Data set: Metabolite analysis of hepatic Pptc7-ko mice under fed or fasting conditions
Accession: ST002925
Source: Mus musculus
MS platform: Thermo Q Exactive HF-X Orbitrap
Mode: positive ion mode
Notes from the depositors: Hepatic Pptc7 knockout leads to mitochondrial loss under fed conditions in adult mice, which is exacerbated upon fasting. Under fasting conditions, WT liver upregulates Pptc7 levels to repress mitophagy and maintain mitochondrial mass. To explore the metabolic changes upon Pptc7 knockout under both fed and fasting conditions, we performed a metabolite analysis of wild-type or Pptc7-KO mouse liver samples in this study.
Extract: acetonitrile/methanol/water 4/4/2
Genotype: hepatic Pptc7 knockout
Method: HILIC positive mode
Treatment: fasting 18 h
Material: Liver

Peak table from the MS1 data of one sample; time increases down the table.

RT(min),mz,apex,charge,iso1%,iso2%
11.48,165.0507,1.7e6,1,11,29
11.48,249.0713,9.9e5,1,11,-
11.48,274.2735,9.2e5,-,-,-
11.48,206.0771,4.5e5,-,-,-
11.49,132.0766,2.9e6,-,-,-
11.49,112.0507,2.7e6,1,4,-
11.49,74.0970,1.8e6,-,-,-
11.49,124.0869,1.7e6,-,-,-
11.49,346.0404,1.1e6,-,-,-
11.49,469.0493,5.8e5,-,-,-
11.49,219.0972,4.1e5,-,-,-
11.49,134.0810,3.4e5,-,-,-
11.49,188.0914,3.4e5,-,-,-
11.49,113.1075,3.2e5,-,-,-
11.50,110.0715,3.4e6,1,7,-
11.50,101.0713,7.7e5,-,-,-
11.50,120.0476,6.9e5,-,-,-
11.50,160.0966,5.2e5,-,-,-
11.50,227.1135,4.1e5,-,-,-
11.50,178.1071,3.0e5,-,-,-
11.51,88.0761,3.9e6,1,5,-
11.51,132.0655,3.8e6,1,6,-
11.51,114.0551,1.3e6,-,-,-
11.51,90.0554,1.2e6,-,-,-
11.51,348.1646,6.8e5,1,19,-
11.51,148.0966,6.6e5,-,-,-
11.51,74.0606,5.6e5,-,-,-
11.51,86.0605,5.5e5,-,-,-
11.51,220.0634,3.5e5,-,-,-
11.52,100.0872,3.6e6,1,5,-
11.52,106.0865,2.1e6,-,-,-
11.52,721.5055,7.7e5,1,48,12
11.52,160.1330,7.3e5,-,-,-
11.52,111.0555,7.2e5,-,-,-
11.52,230.2475,5.4e5,-,-,-
11.52,69.0453,5.1e5,-,-,-
11.52,314.1230,4.5e5,-,-,-
11.52,109.0286,3.3e5,-,-,-
11.52,654.2241,3.1e5,1,35,-
11.52,302.1590,3.0e5,-,-,-
11.53,105.0426,2.5e6,-,-,-
11.53,144.9820,1.5e6,-,-,-
11.53,118.1227,7.4e5,-,-,-
11.53,146.9801,7.1e5,-,-,-
11.53,116.1071,5.9e5,-,-,-
11.54,120.0808,4.8e5,-,-,-
11.55,222.0045,3.4e5,-,-,-
11.55,309.1282,3.3e5,-,-,-
11.56,292.1134,1.8e6,1,14,-
11.56,313.0281,3.0e5,-,-,-
11.57,172.0714,2.1e6,1,7,-
11.57,219.0048,1.1e6,-,-,-
11.57,100.0760,1.0e6,-,-,-
11.57,245.1493,7.9e5,-,-,-
11.57,217.0704,6.8e5,-,-,-
11.57,237.0156,6.5e5,-,-,-
11.57,640.0447,5.2e5,-,-,-
11.58,252.1436,9.1e5,-,-,-
11.58,354.1202,6.1e5,-,-,-
11.58,136.0480,3.0e5,-,-,-
11.59,147.0762,2.2e6,1,6,-
11.59,101.0600,1.7e6,-,-,-
11.59,346.0402,1.6e6,-,-,-
11.59,234.0246,1.5e6,-,-,-
11.59,424.1011,1.2e6,1,16,-
11.59,292.1382,1.1e6,1,17,-
11.59,275.8467,7.6e5,-,-,-
11.59,220.1177,6.6e5,-,-,-
11.59,277.2707,5.9e5,-,-,-
11.59,275.0238,5.8e5,-,-,-
11.59,216.0140,5.7e5,-,-,-
11.59,535.0943,5.5e5,-,-,-
11.59,276.4458,5.2e5,-,-,-
11.59,388.1724,4.5e5,-,-,-
11.59,229.1178,4.2e5,-,-,-
11.59,394.2061,3.6e5,-,-,-
11.59,336.1397,3.1e5,-,-,-
11.59,423.0782,3.0e5,-,-,-
11.60,112.0507,3.4e6,1,5,-
11.60,575.1002,2.1e6,1,15,-
11.60,176.1278,1.9e6,1,10,-
11.60,687.1161,1.7e6,1,20,-
11.60,100.0760,1.7e6,-,-,-
11.60,247.0934,1.6e6,1,10,-
11.60,120.0656,1.2e6,-,-,-
11.60,247.1285,7.0e5,-,-,-
11.60,153.0405,4.3e5,-,-,-
11.60,84.0449,4.0e5,-,-,-
11.60,597.0822,4.0e5,-,-,-
11.60,408.0283,3.7e5,-,-,-
11.60,384.0249,3.7e5,-,-,-
11.60,342.1307,3.3e5,-,-,-
11.61,332.1465,3.8e5,-,-,-
11.61,157.0969,3.1e5,-,-,-
11.62,442.0417,1.3e6,1,17,-
11.62,749.1040,8.8e5,1,40,-
11.62,640.1962,5.9e5,-,-,-
11.62,506.0051,4.2e5,-,-,-
11.63,340.1596,1.4e6,1,15,-
11.63,214.1069,1.2e6,1,15,-
